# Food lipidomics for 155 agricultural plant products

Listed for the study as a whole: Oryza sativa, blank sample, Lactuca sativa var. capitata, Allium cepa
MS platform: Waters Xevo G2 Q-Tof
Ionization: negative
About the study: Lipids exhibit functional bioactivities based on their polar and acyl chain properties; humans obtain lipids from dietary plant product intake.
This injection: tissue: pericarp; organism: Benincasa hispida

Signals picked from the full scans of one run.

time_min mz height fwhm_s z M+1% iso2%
0.15 168.885 7.8e2 3 - - -
0.16 219.844 1.0e3 3 - - -
0.20 221.844 7.0e2 4 - - -
0.21 219.846 7.9e2 2 - - -
0.22 178.842 2.0e3 2 - - -
0.23 176.844 9.8e2 9 - - -
0.23 146.967 2.3e3 2 - - -
0.23 215.032 7.1e2 6 - - -
0.24 162.941 1.6e3 5 - - -
0.24 385.115 3.0e3 6 1 22 -
0.25 179.056 4.9e3 4 - - -
0.25 129.020 4.7e3 6 - - -
0.25 113.025 2.6e3 5 - - -
0.25 145.015 2.3e3 6 - - -
0.25 101.025 2.2e3 4 - - -
0.25 161.046 1.2e3 6 - - -
0.25 131.037 7.1e2 5 - - -
0.28 173.010 5.4e4 5 1 7 -
0.28 142.999 2.4e4 5 1 7 -
0.28 112.988 1.3e4 5 - - -
0.28 347.027 1.2e4 5 - - -
0.28 175.025 5.3e3 5 - - -
0.28 219.052 3.7e3 5 - - -
0.28 111.009 2.1e3 6 - - -
0.28 115.002 1.7e3 6 - - -
0.28 145.062 1.1e3 6 - - -
0.28 131.084 1.1e3 6 - - -
0.28 203.083 9.5e2 6 - - -
0.28 201.102 9.5e2 6 - - -
0.28 174.091 9.4e2 6 - - -
0.28 100.009 6.8e2 6 - - -
0.30 236.006 1.6e3 6 - - -
0.33 226.998 1.7e3 7 - - -
0.33 208.987 1.4e3 4 - - -
0.33 180.841 1.2e3 7 - - -
0.33 255.029 1.0e3 6 - - -
0.34 176.846 1.2e3 3 - - -
0.34 178.843 2.1e3 12 - - -
0.41 206.974 9.0e2 2 - - -
0.41 134.866 8.6e2 2 - - -
